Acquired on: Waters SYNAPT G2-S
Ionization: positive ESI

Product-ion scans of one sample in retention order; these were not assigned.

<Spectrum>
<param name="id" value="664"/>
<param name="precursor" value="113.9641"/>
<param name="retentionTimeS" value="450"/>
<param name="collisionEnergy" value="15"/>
<moz>84.6827 85.0664 89.9318</moz>
<abundance>999 311 954</abundance>
</Spectrum>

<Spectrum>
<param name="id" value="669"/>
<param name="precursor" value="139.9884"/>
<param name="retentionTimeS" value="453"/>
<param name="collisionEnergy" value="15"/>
<moz>98.9619 100.9572 102.9557 111.9781 115.0539</moz>
<abundance>999 324 352 243 587</abundance>
</Spectrum>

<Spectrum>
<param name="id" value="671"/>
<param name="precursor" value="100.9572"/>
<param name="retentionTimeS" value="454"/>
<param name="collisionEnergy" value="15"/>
<moz>64.5018</moz>
<abundance>999</abundance>
</Spectrum>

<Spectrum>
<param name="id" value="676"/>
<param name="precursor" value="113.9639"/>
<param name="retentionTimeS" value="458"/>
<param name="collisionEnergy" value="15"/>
<moz>63.1458 97.1399</moz>
<abundance>999 459</abundance>
</Spectrum>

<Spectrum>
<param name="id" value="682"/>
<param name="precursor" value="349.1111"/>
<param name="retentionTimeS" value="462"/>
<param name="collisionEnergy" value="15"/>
<moz>87.0613 105.0749 115.0948 116.0947 123.1190 133.0765 157.0764 165.0306 167.0442 171.0853 172.1199 177.1300 187.0294 201.0532 201.0832 202.0590 215.0425 240.1797 245.8305 274.1631 287.1293 349.1136</moz>
<abundance>265 138 301 89 117 160 129 78 90 117 114 81 108 165 123 175 120 999 108 102 256 527</abundance>
</Spectrum>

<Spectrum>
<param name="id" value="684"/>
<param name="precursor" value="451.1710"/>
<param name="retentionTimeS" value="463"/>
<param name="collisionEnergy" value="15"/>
<moz>84.0457 111.1169 119.0137 125.1057 135.1183 152.9488 171.0537 187.0974 202.9954 213.0072 227.0659 241.1492 249.1185 299.2753 320.1106 339.1567 348.2812 392.2467 395.7722 401.0498 413.2628 451.1721</moz>
<abundance>169 181 152 127 222 132 127 144 354 136 140 218 127 152 136 234 169 127 197 132 127 999</abundance>
</Spectrum>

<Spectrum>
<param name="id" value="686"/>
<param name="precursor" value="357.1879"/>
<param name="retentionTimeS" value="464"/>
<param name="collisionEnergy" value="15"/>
<moz>73.8883 357.1876</moz>
<abundance>6 999</abundance>
</Spectrum>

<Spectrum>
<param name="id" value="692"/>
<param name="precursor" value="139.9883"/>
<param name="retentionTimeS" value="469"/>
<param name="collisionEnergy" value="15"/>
<moz>74.8968 76.0245 76.0691 84.8659 84.9728 87.0672 94.0357 94.0768 97.8613 98.9460 98.9609 100.0234 100.9573 121.9503 124.0397 125.9784 126.9362 128.0615 130.9514 131.8593 133.1603 138.1606</moz>
<abundance>421 239 925 264 264 305 256 231 999 297 793 421 452 297 230 528 289 512 685 941 248 297</abundance>
</Spectrum>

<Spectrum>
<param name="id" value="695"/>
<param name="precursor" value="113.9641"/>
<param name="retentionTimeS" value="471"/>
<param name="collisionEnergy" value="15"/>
<moz>89.0390 102.9568</moz>
<abundance>999 799</abundance>
</Spectrum>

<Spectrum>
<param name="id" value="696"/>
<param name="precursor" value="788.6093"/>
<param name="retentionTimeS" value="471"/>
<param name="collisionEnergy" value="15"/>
<moz>60.0806 86.0971 124.9985 127.0049 159.0917 184.0730 185.0677 185.0774 186.0779 187.1488 306.3614 514.9401 516.0008 542.6358 581.1796 605.5442 650.5076 652.6960 691.4376 722.3840 730.6005 788.6050</moz>
<abundance>14 74 25 17 14 999 11 78 16 12 14 14 14 12 13 17 16 14 12 14 14 116</abundance>
</Spectrum>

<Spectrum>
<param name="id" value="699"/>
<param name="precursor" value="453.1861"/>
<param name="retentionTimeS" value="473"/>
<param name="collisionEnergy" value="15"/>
<moz>86.0965 107.0832 116.0523 123.1188 133.0632 223.2401 251.9600 262.0063 278.1346 289.0129 319.1131 320.8029 326.0868 330.0376 331.1260 357.1640 403.9652 413.2704 423.9994 432.2089 434.4265 453.1866</moz>
<abundance>16 15 17 17 20 14 27 16 19 17 27 18 19 18 21 19 14 45 16 14 49 999</abundance>
</Spectrum>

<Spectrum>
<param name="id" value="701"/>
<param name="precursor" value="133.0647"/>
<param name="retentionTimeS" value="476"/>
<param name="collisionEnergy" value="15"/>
<moz>100.9560 103.0555 116.0523 117.9612</moz>
<abundance>999 209 238 596</abundance>
</Spectrum>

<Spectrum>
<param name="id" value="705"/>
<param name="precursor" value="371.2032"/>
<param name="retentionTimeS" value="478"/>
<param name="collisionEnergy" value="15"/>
<moz>94.0745 114.0878 127.0740 133.0797 149.1293 155.1509 156.1766 169.0985 176.9964 201.0401 212.8254 217.1582 255.2366 256.8936 261.7588 291.8690 299.9685 309.0010 309.3757 315.1222 335.8760 371.2027</moz>
<abundance>53 27 26 29 29 24 27 33 31 23 40 60 82 24 22 34 22 29 22 22 24 999</abundance>
</Spectrum>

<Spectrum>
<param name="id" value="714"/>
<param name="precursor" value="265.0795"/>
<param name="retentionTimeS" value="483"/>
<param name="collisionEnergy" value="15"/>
<moz>56.9647 100.9536 102.0333 105.0534 121.8828 126.0693 131.0597 134.0208 136.0219 136.0265 149.9855 156.8876 163.0313 206.1962 221.1049 223.0353 231.0828 245.0170 249.0470 250.0543 261.9286 265.0776</moz>
<abundance>69 62 101 51 45 101 165 123 105 60 65 110 735 166 54 52 43 43 199 107 69 999</abundance>
</Spectrum>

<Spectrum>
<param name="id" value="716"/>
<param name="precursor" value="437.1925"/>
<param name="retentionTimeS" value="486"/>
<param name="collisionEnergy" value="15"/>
<moz>303.1210 437.1930</moz>
<abundance>13 999</abundance>
</Spectrum>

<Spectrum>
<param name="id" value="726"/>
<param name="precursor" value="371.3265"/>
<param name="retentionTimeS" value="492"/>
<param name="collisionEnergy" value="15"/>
<moz>135.1197 138.0096 138.0520 156.8934 165.0213 165.0506 168.8969 169.0702 182.0959 184.0720 218.0796 230.8461 232.0889 232.8351 255.2305 268.1036 268.2597 268.8123 269.2696 300.9539 322.1249 354.1754</moz>
<abundance>452 753 603 452 509 528 490 547 660 679 377 377 471 999 735 490 747 547 426 434 584 415</abundance>
</Spectrum>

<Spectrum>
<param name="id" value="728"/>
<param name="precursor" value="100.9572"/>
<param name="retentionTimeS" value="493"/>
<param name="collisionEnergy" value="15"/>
<moz>50.0722 50.9758 52.0069 52.0778 53.0345 58.9901 60.9994 61.0647 63.0549 71.9104 72.9540 79.0809 82.0820 85.8699 87.8803 88.8749 89.8625 90.0969 98.0698 98.0763 98.8632</moz>
<abundance>77 82 82 999 121 752 214 159 86 77 115 132 104 82 346 181 148 110 220 104 126</abundance>
</Spectrum>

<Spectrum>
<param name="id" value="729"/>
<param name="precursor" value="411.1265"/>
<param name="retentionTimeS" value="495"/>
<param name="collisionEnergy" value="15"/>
<moz>90.0480 121.0129 131.0621 163.0297 164.0352 205.0822 206.1009 219.0893 219.0942 220.0991 221.1035 233.0683 247.0849 251.0630 253.0790 263.0695 264.0701 265.0745 335.1480 336.1485 388.9338 411.1265</moz>
<abundance>32 40 41 34 37 49 49 100 76 192 63 32 39 51 73 54 139 47 37 67 32 999</abundance>
</Spectrum>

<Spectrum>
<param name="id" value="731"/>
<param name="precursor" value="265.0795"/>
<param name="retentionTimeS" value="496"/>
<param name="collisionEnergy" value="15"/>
<moz>81.0708 88.0154 95.0393 136.9333 144.0410 156.8915 160.1173 163.0283 164.1447 165.0387 168.1061 181.0659 184.8867 184.9901 187.0535 211.1550 226.0823 244.0190 245.0508 249.0257 252.0559 265.0830</moz>
<abundance>379 482 327 341 338 327 344 465 913 327 913 551 620 342 637 810 534 379 500 999 792 327</abundance>
</Spectrum>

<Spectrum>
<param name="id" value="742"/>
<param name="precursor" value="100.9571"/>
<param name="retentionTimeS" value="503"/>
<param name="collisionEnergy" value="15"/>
<moz>89.3140 93.1988</moz>
<abundance>785 999</abundance>
</Spectrum>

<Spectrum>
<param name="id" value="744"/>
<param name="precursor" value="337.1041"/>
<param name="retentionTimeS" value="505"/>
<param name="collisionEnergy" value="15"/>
<moz>121.0314 133.0686 136.9921 137.9620 162.9931 171.0338 173.0715 174.1345 179.8440 180.8722 181.0607 182.0736 185.0818 195.0489 197.1335 226.1031 226.2170 243.0639 261.2183 277.7864 295.1319 321.0589</moz>
<abundance>764 881 509 705 507 588 999 920 450 411 920 627 450 685 744 509 627 685 627 685 509 607</abundance>
</Spectrum>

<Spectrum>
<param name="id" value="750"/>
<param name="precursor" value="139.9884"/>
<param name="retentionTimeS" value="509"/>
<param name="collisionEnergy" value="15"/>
<moz>52.9861 63.0133 98.9618 100.9587 101.9597 102.9535</moz>
<abundance>219 241 999 494 121 445</abundance>
</Spectrum>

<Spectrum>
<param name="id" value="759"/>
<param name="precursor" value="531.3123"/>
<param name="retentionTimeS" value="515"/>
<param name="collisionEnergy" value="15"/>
<moz>120.0866 127.0383 145.0735 165.0496 174.1195 191.0276 222.1819 310.0534 312.0269 331.7380 337.3564 350.9823 360.7202 398.3284 418.2025 418.8659 483.7523 495.4875 505.2540 514.2679 517.0165 531.3127</moz>
<abundance>89 40 37 45 54 39 46 50 37 39 65 49 37 46 124 40 51 39 40 41 40 999</abundance>
</Spectrum>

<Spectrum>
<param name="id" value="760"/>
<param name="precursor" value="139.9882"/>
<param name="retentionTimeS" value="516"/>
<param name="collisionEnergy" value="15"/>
<moz>84.0812 95.0145 98.9616 100.9567 102.9533 107.8695 109.0760</moz>
<abundance>339 285 999 571 392 446 392</abundance>
</Spectrum>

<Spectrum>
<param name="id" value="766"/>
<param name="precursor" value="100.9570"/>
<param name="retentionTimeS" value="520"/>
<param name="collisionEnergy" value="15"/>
<moz>53.0221 54.8604 55.9040 65.8179 76.1332</moz>
<abundance>555 999 278 324 592</abundance>
</Spectrum>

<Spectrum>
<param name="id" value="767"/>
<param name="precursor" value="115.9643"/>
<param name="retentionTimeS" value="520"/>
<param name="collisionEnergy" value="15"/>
<moz>52.2788 94.5037</moz>
<abundance>999 575</abundance>
</Spectrum>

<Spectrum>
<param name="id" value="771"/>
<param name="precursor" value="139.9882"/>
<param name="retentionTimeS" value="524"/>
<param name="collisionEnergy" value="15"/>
<moz>57.9346 62.0338 80.9715 98.9614 121.0049</moz>
<abundance>405 621 257 999 216</abundance>
</Spectrum>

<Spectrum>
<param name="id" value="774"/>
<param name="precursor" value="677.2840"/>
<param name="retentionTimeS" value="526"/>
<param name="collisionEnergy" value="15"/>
<moz>103.0758 127.0525 136.9896 151.0943 210.0868 221.1423 290.8705 304.1616 304.1697 318.9834 334.2227 383.3354 401.1228 489.9638 513.2492 514.2396 541.3530 564.2161 583.3253 589.2638 667.8071 677.2857</moz>
<abundance>117 180 98 101 999 75 77 77 91 77 80 112 86 121 112 166 80 148 82 80 89 400</abundance>
</Spectrum>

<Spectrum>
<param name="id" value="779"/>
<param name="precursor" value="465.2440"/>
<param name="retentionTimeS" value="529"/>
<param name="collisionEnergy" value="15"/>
<moz>110.9889 164.0381 184.0408 302.0817 311.2943 312.2928 312.2995 322.1114 328.3184 331.1720 351.9983 368.3508 369.3486 369.3600 381.1845 382.0685 394.3635 399.9205 401.0967 411.1386 412.3711 465.2451</moz>
<abundance>52 33 33 31 396 50 49 41 106 31 34 999 26 63 26 30 34 31 31 27 74 81</abundance>
</Spectrum>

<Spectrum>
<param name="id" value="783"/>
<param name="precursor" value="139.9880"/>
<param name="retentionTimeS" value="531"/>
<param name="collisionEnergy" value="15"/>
<moz>62.9684 71.0340 94.0299 94.9064 98.9607 100.9559 117.9457</moz>
<abundance>292 338 553 215 999 292 369</abundance>
</Spectrum>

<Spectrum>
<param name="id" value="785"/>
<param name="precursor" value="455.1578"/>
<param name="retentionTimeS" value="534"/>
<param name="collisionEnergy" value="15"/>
<moz>66.9868 124.9990 158.9768 160.1095 163.1476 165.0466 179.1442 184.0713 184.1110 184.8890 191.1087 224.9464 227.0663 227.2003 260.1526 263.2342 275.1967 281.0950 289.0849 313.0861 342.7702 414.2609</moz>
<abundance>133 194 252 148 160 999 198 334 156 210 133 270 395 137 163 148 311 148 239 175 167 137</abundance>
</Spectrum>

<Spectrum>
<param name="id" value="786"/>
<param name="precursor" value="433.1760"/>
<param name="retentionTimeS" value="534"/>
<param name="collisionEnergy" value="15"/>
<moz>86.0985 98.0977 125.0006 148.9877 160.1155 163.0195 165.0483 179.0346 181.0387 184.0767 202.1103 222.0202 268.1246 276.1701 303.1223 324.7671 326.9498 330.0890 336.9785 340.9294 366.1307 392.6883</moz>
<abundance>487 422 333 422 348 289 999 311 518 792 326 414 474 289 422 370 437 429 318 340 326 311</abundance>
</Spectrum>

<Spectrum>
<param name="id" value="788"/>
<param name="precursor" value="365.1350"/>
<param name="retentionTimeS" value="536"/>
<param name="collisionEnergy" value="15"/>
<moz>70.0651 73.9929 88.0768 104.9512 106.0845 120.0379 133.0419 134.0381 146.1381 151.8316 163.0776 176.0258 214.0710 223.9656 224.0751 243.0958 244.2745 251.0283 264.2997 270.8683 330.2042 365.1333</moz>
<abundance>61 45 31 24 26 25 21 32 24 27 23 22 28 23 31 37 22 36 27 24 27 999</abundance>
</Spectrum>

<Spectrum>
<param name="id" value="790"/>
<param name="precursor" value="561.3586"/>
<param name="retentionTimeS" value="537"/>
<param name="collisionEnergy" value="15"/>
<moz>361.1795 363.1898 376.4337 424.9377 444.8983 519.2862 520.3013 561.3584</moz>
<abundance>8 6 5 6 5 5 5 999</abundance>
</Spectrum>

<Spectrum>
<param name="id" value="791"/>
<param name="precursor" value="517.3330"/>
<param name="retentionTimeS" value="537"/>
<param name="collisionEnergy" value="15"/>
<moz>89.0611 100.9702 284.8118 305.7604 306.3291 307.2297 314.2846 337.1402 358.2988 375.2000 407.0030 459.2432 460.2608 500.1252 517.3326</moz>
<abundance>5 8 5 6 6 7 10 8 5 5 6 39 13 11 999</abundance>
</Spectrum>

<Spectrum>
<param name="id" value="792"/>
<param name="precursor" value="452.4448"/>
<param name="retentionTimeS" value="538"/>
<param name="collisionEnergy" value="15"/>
<moz>80.0499 96.0886 127.9934 139.0066 139.0511 153.0701 164.0437 165.0517 184.0716 196.0111 199.0521 223.0043 227.1951 227.2018 228.2045 298.2726 329.3258 330.7938 351.1658 370.1064 411.7492 452.4422</moz>
<abundance>605 461 470 508 384 384 422 653 615 442 413 413 829 708 490 442 538 451 413 451 413 999</abundance>
</Spectrum>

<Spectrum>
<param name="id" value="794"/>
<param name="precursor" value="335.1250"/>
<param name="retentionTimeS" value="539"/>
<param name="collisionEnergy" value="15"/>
<moz>55.0339 63.9011 74.9089 94.8989 97.0965 103.0288 104.9030 110.9948 117.0684 139.0332 140.1590 155.9285 157.0990 172.9368 184.8091 197.0527 236.2026 276.0837 287.3434 298.3430 330.9218 335.1234</moz>
<abundance>58 61 46 41 46 39 45 38 40 47 48 46 41 51 44 43 46 47 49 47 44 999</abundance>
</Spectrum>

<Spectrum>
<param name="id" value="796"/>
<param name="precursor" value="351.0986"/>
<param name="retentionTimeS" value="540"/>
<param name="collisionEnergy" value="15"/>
<moz>51.9396 78.0425 142.0802 145.0495 154.9798 164.8761 173.0948 173.9864 184.8888 207.1389 210.9864 215.8332 229.0757 239.0867 267.1553 270.2804 287.1958 298.7359 306.0364 311.1230 311.1310 312.0453</moz>
<abundance>562 328 447 581 373 656 388 999 298 403 581 432 775 432 999 477 297 611 984 384 419 611</abundance>
</Spectrum>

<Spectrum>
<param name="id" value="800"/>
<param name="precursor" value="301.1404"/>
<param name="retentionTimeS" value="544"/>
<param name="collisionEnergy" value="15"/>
<moz>50.0512 100.8924 106.0071 115.9765 116.1541 126.0089 132.0667 136.0218 138.0221 159.1538 164.0397 165.0493 172.9082 182.1523 184.7843 185.8327 206.1320 231.1863 243.0206 246.8016 285.9460 301.1382</moz>
<abundance>417 417 576 364 350 529 423 350 754 405 621 562 410 827 549 410 377 417 443 443 470 999</abundance>
</Spectrum>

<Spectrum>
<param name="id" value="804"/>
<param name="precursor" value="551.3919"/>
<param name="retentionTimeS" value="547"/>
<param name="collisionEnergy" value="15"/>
<moz>113.0233 115.0561 121.0132 125.0006 133.0882 200.8693 202.1115 331.1697 349.2321 394.2269 400.3298 402.0788 416.6779 419.3371 465.2287 468.3018 486.7579 502.3374 509.2681 512.2178 530.4099 551.3873</moz>
<abundance>373 383 434 494 999 454 575 373 464 626 424 394 444 484 404 656 474 908 394 434 414 524</abundance>
</Spectrum>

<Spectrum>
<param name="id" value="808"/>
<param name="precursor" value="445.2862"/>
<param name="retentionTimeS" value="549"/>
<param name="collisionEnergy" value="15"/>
<moz>60.0780 89.0579 115.9648 132.0675 158.0838 163.0332 165.0482 166.0504 167.0436 177.1264 177.1662 184.0732 184.8916 196.0631 202.1101 343.2132 371.2307 427.2780 428.2781 429.2844 430.2704 445.2863</moz>
<abundance>16 12 15 25 12 43 919 78 15 13 14 15 12 15 13 12 14 137 83 21 14 999</abundance>
</Spectrum>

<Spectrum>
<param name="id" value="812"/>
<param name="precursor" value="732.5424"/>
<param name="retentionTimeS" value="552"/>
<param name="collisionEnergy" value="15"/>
<moz>87.0440 89.0598 124.9978 125.0026 133.0862 177.1120 184.0727 221.1381 455.8375 459.2760 503.3007 547.3300 548.3301 549.3378 572.9999 611.7595 631.3475 644.1713 715.5103 715.5287 730.9426 732.5419</moz>
<abundance>24 230 17 18 225 78 321 57 18 40 25 515 155 41 13 15 15 16 40 29 16 999</abundance>
</Spectrum>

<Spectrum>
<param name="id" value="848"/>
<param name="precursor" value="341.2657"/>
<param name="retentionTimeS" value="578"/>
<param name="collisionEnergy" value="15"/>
<moz>51.9336 62.9968 71.9863 87.0916 93.0467 126.0813 133.0761 147.0103 169.7881 175.8896 215.9051 217.0133 230.8870 240.8074 246.2492 264.9723 269.7514 282.2763 297.3008 299.1363 322.1846 341.2661</moz>
<abundance>8 12 13 8 14 14 9 8 7 13 9 8 8 8 9 11 9 12 11 10 9 999</abundance>
</Spectrum>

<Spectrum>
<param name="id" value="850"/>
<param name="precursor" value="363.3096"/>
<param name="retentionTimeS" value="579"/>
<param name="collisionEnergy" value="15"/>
<moz>79.0540 93.0693 135.1179 143.0855 145.0999 148.1231 153.0680 159.1155 159.1210 173.1298 185.1311 194.0656 197.1299 212.1195 213.1667 223.0788 242.1296 253.0804 327.7077 345.0466 345.2075 363.3043</moz>
<abundance>520 452 588 588 616 561 465 514 679 575 602 479 985 684 671 999 794 507 588 821 534 743</abundance>
</Spectrum>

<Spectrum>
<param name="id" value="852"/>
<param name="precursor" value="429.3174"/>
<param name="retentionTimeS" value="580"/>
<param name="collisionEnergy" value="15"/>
<moz>94.0681 107.0524 134.0822 161.0817 164.0417 165.0502 181.1575 188.1284 191.1089 200.9191 265.1998 287.1292 297.1686 301.1113 321.1235 327.2403 371.2041 391.0636 397.9288 424.2967 425.7246 429.3186</moz>
<abundance>75 79 110 88 80 142 108 82 221 66 73 86 69 60 75 97 93 95 60 104 135 999</abundance>
</Spectrum>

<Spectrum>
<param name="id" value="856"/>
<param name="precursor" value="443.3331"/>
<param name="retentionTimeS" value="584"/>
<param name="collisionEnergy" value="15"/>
<moz>165.0480 165.0523 215.0654 216.0704 243.0978 425.2556 425.2650 426.2616 443.3327</moz>
<abundance>14 9 12 14 6 19 19 7 999</abundance>
</Spectrum>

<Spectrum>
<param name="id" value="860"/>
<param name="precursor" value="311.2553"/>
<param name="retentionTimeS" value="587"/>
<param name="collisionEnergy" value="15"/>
<moz>66.9619 75.0546 115.0784 115.8803 120.8494 131.1240 138.0966 145.0779 158.1713 160.0218 162.8005 207.0990 211.8815 230.7853 232.1159 249.0383 251.9607 253.8838 257.7327 278.9556 285.3063 311.2564</moz>
<abundance>107 64 63 59 56 56 53 55 61 71 56 109 101 53 61 54 57 64 66 78 57 999</abundance>
</Spectrum>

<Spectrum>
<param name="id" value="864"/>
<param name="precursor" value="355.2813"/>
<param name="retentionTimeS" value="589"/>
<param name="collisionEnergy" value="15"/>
<moz>95.0848 131.0846 133.1048 157.0019 165.8346 183.1189 197.1579 244.0657 251.2259 265.2710 285.0111 285.9587 298.0470 301.3311 315.1397 315.1648 320.2986 328.2058 334.1594 337.1306 337.2110 355.2820</moz>
<abundance>17 10 14 7 9 7 14 8 7 7 12 13 8 11 15 7 7 7 7 9 9 999</abundance>
</Spectrum>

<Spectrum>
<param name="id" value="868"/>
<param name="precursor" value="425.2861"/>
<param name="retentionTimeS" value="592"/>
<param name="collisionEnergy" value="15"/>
<moz>71.0852 99.8787 105.1414 123.1077 124.9995 143.0014 147.0269 163.0554 177.0509 189.1287 226.9891 297.2469 301.1478 309.2740 315.1171 325.1919 337.1347 364.1845 370.2378 393.2191 397.2015 425.2859</moz>
<abundance>11 6 8 11 9 7 9 9 6 9 15 7 11 15 18 6 6 7 6 13 7 999</abundance>
</Spectrum>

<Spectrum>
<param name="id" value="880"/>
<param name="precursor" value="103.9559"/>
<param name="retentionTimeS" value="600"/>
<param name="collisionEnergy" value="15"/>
<moz>81.9088 82.9161 88.1027</moz>
<abundance>999 609 973</abundance>
</Spectrum>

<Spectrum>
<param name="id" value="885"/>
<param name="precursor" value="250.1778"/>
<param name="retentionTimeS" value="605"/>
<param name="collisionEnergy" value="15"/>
<moz>68.9174 99.8929 106.0649 131.0419 134.0979 145.0235 165.0647 174.0191 176.0924 188.0387 191.0033 192.1482 197.1326 208.0885 211.1673 215.0284 216.0248 232.0944 232.1191 236.0279 250.1747 250.1817</moz>
<abundance>343 365 354 569 451 999 365 687 279 473 354 365 321 376 333 290 301 333 387 505 724 443</abundance>
</Spectrum>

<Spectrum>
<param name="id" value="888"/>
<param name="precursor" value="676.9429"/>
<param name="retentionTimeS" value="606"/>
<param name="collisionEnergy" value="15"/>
<moz>81.0702 157.1037 165.1653 205.1198 365.3296 383.3286 384.3326 389.8087 391.1952 417.2439 432.4106 432.7520 433.7564 458.3702 485.9550 487.5412 493.3504 520.3113 567.3212 568.6687 595.3596 669.7551</moz>
<abundance>87 101 63 69 80 999 347 144 65 130 62 85 69 72 66 61 86 157 65 90 77 105</abundance>
</Spectrum>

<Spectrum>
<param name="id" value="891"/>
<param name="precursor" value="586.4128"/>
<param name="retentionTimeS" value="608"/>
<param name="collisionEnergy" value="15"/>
<moz>71.0861 80.0568 89.0618 102.0660 133.0850 148.0550 177.1077 276.1337 283.2632 284.2675 439.3467 444.7483 456.1568 490.7954 526.0678 558.4503 568.4523 568.9527 569.4427 572.8345 584.3393 586.4095</moz>
<abundance>95 51 162 55 129 70 67 48 999 213 50 50 57 84 53 48 78 49 59 58 49 55</abundance>
</Spectrum>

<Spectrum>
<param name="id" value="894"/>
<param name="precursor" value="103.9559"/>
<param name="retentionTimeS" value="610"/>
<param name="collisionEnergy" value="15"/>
<moz>55.2551</moz>
<abundance>999</abundance>
</Spectrum>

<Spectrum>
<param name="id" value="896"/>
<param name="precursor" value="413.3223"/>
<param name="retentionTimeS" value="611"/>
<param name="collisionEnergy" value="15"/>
<moz>58.9372 136.9902 165.0465 214.1805 262.1778 398.8360 413.3223</moz>
<abundance>5 5 9 7 7 7 999</abundance>
</Spectrum>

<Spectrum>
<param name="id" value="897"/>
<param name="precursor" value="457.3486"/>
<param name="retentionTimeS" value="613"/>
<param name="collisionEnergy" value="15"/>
<moz>108.9801 109.1002 119.0865 121.0634 187.1513 215.1270 221.0723 248.9943 261.8656 273.9806 295.2401 298.1088 310.3090 338.1931 386.1685 417.2922 420.0647 422.3270 441.1441 441.3228 443.4332 457.3475</moz>
<abundance>42 70 52 50 60 40 69 63 46 40 76 40 41 46 64 50 98 43 50 41 79 999</abundance>
</Spectrum>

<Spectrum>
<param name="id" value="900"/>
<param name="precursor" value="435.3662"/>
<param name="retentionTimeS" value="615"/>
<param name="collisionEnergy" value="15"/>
<moz>112.0456 121.1023 122.0219 131.0602 145.0977 153.0017 157.1018 172.0247 208.0848 209.0538 227.2007 248.0329 270.2320 322.1248 322.1614 337.1542 339.3055 377.1719 379.1870 393.2213</moz>
<abundance>744 568 764 392 529 294 666 431 627 725 999 607 411 842 294 294 607 313 294 901</abundance>
</Spectrum>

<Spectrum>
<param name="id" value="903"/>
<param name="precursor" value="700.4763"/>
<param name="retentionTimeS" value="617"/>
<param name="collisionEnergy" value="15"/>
<moz>89.0603 133.0881 184.0728 223.0594 266.9996 268.9981 281.0540 317.2062 333.1731 333.2032 334.2104 335.2176 341.0177 342.0173 355.0682 356.0689 357.0663 369.3524 371.1008 383.3300 517.3801 696.7875</moz>
<abundance>120 204 65 85 359 105 141 110 95 999 68 309 209 91 479 194 82 80 105 70 127 89</abundance>
</Spectrum>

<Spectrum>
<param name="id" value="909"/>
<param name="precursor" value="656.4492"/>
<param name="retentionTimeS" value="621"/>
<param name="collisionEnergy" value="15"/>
<moz>65.0443 74.0330 80.0551 89.0591 102.0688 133.0849 165.1299 177.1096 274.1795 355.2458 382.6689 515.8857 545.2906 573.0214 575.3085 581.4436 632.3895 637.7148 637.7734 641.5219 644.8933 652.7653</moz>
<abundance>170 186 166 999 403 193 156 276 240 183 200 320 156 296 426 160 280 176 156 243 180 503</abundance>
</Spectrum>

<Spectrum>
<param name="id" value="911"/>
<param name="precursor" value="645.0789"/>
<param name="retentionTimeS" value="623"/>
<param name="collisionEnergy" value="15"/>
<moz>77.0378 85.0992 103.0746 127.0552 145.1072 201.1606 213.1607 264.2693 336.1520 368.3554 382.2420 409.2920 419.2215 456.7494 463.2414 467.3692 512.2917 558.3837 564.3394 605.4853 643.5230 643.5640</moz>
<abundance>661 731 717 717 745 549 521 535 535 661 549 717 999 521 985 873 619 521 535 675 717 535</abundance>
</Spectrum>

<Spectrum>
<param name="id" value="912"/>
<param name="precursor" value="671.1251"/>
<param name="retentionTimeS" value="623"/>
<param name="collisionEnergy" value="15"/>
<moz>69.0685 79.0548 89.0641 91.0538 133.1067 137.0968 191.1098 221.1568 282.1989 288.1536 303.1215 361.1823 480.5749 511.9601 555.4127 607.2408 620.0516 622.7401 629.4483 630.8873 652.4088 658.6425</moz>
<abundance>469 540 489 459 438 662 520 428 561 662 683 683 999 795 438 459 530 765 551 448 571 662</abundance>
</Spectrum>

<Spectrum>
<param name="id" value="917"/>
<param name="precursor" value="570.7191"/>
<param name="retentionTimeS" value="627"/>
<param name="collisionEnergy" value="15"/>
<moz>83.0498 89.0611 144.0647 165.0546 165.1293 181.0005 185.1213 194.8196 213.1623 224.9848 228.2002 229.1439 243.2118 299.1483 339.1481 360.1719 367.3334 386.1851 402.2804 435.2115 439.3436 459.3783</moz>
<abundance>738 602 443 840 624 465 409 522 556 386 420 431 386 647 624 533 409 420 590 999 522 397</abundance>
</Spectrum>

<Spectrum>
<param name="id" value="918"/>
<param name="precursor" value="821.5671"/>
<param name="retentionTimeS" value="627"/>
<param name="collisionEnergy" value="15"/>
<moz>93.0691 105.0731 184.0736 227.2030 286.1905 295.2104 309.2751 310.2755 395.2301 446.3938 518.0103 624.7527 668.1119 738.4768 738.9669 739.4765 756.5410 765.4719 782.4941 805.6429 818.7593 821.5605</moz>
<abundance>141 197 284 629 187 146 999 216 151 146 187 231 170 248 317 654 168 337 187 170 146 730</abundance>
</Spectrum>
